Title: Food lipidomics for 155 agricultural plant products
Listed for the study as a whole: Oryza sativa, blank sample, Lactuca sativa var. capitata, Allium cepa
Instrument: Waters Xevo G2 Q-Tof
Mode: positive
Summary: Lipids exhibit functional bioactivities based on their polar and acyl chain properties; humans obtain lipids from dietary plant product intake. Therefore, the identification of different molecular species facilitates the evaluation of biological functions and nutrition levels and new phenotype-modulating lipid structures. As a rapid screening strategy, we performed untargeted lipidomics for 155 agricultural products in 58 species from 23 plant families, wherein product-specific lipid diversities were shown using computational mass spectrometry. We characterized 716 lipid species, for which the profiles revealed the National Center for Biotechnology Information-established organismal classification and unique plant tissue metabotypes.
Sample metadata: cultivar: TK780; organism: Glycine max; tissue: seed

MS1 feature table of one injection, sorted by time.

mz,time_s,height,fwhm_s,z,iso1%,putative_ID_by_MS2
935.7820,477,9.6e4,11,1,70,
898.0938,477,6.8e4,6,-,-,
897.3512,477,6.7e4,8,-,-,
895.3903,477,6.4e4,6,2,111,
898.3327,477,4.4e4,8,-,-,
897.6072,477,4.1e4,8,-,-,
892.7941,477,2.7e4,17,1,73,
898.5812,477,2.4e4,8,-,-,
970.8432,477,1.4e4,9,1,63,
985.6254,477,8.5e3,8,1,56,
983.6257,477,6.5e3,8,1,75,
877.7250,477,5.4e3,13,-,-,
1010.8402,479,7.0e3,8,1,95,
1025.8617,479,3.3e3,13,-,-,
919.8152,481,3.5e4,13,-,-,
964.7965,481,4.7e3,13,-,-,
915.6871,481,2.8e3,13,-,-,
882.7535,483,2.6e5,9,1,61,TG 53:6; C56H96O6 [M+NH4]+
856.7396,483,1.2e5,11,1,61,TG 51:5; C54H94O6 [M+NH4]+
818.7237,483,3.9e4,9,1,52,
924.7717,483,8.0e3,13,-,-,
974.8690,483,5.7e3,15,-,-,
899.7022,483,3.6e3,13,-,-,
930.8162,483,2.9e3,9,-,-,
844.7383,485,6.0e5,9,1,57,TG 50:4; C53H94O6 [M+NH4]+
972.8559,485,1.1e4,11,-,-,
391.2845,485,3.7e3,11,-,-,
986.8402,488,5.1e3,11,1,65,
870.9105,488,3.8e3,11,-,-,
891.6851,488,3.8e3,9,1,86,
969.8267,488,2.5e3,11,-,-,
870.7538,490,4.1e6,9,1,63,TG 52:5; C55H96O6 [M+NH4]+
871.6378,490,6.9e4,11,-,-,
911.7799,490,6.5e4,9,1,65,C57H103N2O6+
946.8458,490,1.1e4,13,1,52,
870.9912,490,6.6e3,11,-,-,
959.6362,490,3.2e3,9,-,-,
875.7558,492,4.7e3,11,-,-,
896.7710,494,6.4e6,11,1,79,TG 54:6; C57H98O6 [M+NH4]+
897.1407,494,2.4e5,11,2,54,
